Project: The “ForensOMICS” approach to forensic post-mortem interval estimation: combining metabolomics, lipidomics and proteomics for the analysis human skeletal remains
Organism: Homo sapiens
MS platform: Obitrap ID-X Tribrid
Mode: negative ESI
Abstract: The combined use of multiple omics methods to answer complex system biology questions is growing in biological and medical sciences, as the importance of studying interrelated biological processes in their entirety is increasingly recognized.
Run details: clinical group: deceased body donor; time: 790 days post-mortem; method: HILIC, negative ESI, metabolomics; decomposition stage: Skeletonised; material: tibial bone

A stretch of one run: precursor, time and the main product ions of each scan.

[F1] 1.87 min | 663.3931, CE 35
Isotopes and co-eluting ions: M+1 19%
strong (>30%): 112.985 169.123 205.071 265.146 277.182 311.166 325.182 479.248 581.385 663.388

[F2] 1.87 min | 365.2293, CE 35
strong (>30%): 297.151
medium (5-30%): 112.985 183.011 297.242 319.226 365.229
weak (<5%): 245.008 301.023

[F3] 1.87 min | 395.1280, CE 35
strong (>30%): 311.167
medium (5-30%): 146.960 174.955 183.012 242.942 312.041 327.065 327.179 349.223
weak (<5%): 126.871

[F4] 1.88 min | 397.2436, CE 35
strong (>30%): 96.960 112.985 236.144 242.187 268.167 311.168 313.237 333.101 351.201 369.213

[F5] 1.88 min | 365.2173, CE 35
strong (>30%): 297.152 297.242
medium (5-30%): 112.985 183.011 301.022 319.225
weak (<5%): 79.901 161.867 205.092 330.359

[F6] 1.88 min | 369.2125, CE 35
strong (>30%): 143.118 151.098 161.849 234.857 323.206 341.254

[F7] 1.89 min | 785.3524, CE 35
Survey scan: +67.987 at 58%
strong (>30%): 113.074 124.162 204.786 256.874 363.782 429.221 551.821 649.378

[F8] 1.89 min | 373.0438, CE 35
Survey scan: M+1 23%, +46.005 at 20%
strong (>30%): 327.203 327.239 357.012
medium (5-30%): 112.985 129.103 225.007 297.156 297.192 305.214 327.165

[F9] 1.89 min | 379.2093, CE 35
strong (>30%): 311.167
medium (5-30%): 146.960 174.955 183.011
weak (<5%): 295.226

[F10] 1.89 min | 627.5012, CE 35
strong (>30%): 295.226
medium (5-30%): 104.034 180.831 233.144 325.183 339.198 357.884 526.940 581.362

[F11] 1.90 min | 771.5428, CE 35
strong (>30%): 325.182
medium (5-30%): 133.179 147.050 205.061 231.238 249.719 691.202

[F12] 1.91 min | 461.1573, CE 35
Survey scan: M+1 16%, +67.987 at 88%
strong (>30%): 325.182
medium (5-30%): 393.170
weak (<5%): 325.160

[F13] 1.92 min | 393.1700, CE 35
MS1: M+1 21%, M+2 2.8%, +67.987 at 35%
strong (>30%): 325.183
medium (5-30%): 183.011

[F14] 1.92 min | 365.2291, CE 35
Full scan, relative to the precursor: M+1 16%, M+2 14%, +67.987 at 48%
strong (>30%): 297.242 365.229
medium (5-30%): 144.091 297.152 319.226 349.176

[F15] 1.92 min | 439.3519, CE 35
strong (>30%): 395.293 410.059 433.528

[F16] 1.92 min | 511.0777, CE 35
strong (>30%): 225.006 315.062 325.183 326.186 333.071 465.169
medium (5-30%): 249.720 373.045 466.678

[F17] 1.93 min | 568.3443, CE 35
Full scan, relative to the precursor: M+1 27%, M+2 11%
strong (>30%): 325.183
weak (<5%): 325.160

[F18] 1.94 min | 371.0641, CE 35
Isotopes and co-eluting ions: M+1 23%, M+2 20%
strong (>30%): 305.214 357.012
medium (5-30%): 68.995 88.014 112.985 128.080 225.007 325.260 344.024 349.881

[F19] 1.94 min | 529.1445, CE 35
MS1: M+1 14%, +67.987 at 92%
strong (>30%): 325.183
medium (5-30%): 100.933 158.975 169.123 286.179 393.170
weak (<5%): 87.085 98.004 294.897 436.506

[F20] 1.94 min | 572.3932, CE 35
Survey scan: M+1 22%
strong (>30%): 258.149
medium (5-30%): 141.059 144.045 170.061 240.138 272.164 480.293 491.471 524.749 526.335

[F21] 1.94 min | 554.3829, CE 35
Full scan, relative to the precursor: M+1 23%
strong (>30%): 258.149 311.167
medium (5-30%): 144.045 158.975 159.032 170.061 240.138 242.153 297.242 325.182

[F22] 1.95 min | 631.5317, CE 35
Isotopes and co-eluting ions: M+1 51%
strong (>30%): 299.258
medium (5-30%): 325.184
weak (<5%): 152.905 297.242 305.213 438.522 566.999

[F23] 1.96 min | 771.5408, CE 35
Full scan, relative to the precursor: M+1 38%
strong (>30%): 325.182
medium (5-30%): 110.984 256.164 263.089 269.720 278.332 335.358 339.197 393.828 417.469

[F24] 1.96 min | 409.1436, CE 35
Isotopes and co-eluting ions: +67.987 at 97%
strong (>30%): 325.183
medium (5-30%): 76.876 110.886 298.928 341.196

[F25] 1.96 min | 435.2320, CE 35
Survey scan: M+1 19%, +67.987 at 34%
strong (>30%): 112.985 299.258 367.245
medium (5-30%): 149.009 242.078 319.225 371.064
weak (<5%): 190.088 389.822 409.800

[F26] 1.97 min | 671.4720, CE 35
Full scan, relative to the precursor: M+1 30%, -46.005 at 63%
strong (>30%): 339.198 581.384
medium (5-30%): 183.011 297.241
weak (<5%): 299.258 305.218 325.184

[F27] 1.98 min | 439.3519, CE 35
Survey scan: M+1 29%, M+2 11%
strong (>30%): 338.223 367.190 382.214 395.294
medium (5-30%): 79.023 94.074 267.981 366.735 408.464

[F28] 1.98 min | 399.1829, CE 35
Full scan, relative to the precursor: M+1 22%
strong (>30%): 116.928 399.182
medium (5-30%): 79.940 84.938 114.976 127.843 151.118 158.119 335.097 381.172

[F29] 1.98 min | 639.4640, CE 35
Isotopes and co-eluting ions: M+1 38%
strong (>30%): 339.198
medium (5-30%): 183.011 249.112 299.258
weak (<5%): 112.985 325.183

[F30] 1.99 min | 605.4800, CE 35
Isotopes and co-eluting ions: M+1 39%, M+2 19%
strong (>30%): 305.214
weak (<5%): 79.957 306.218
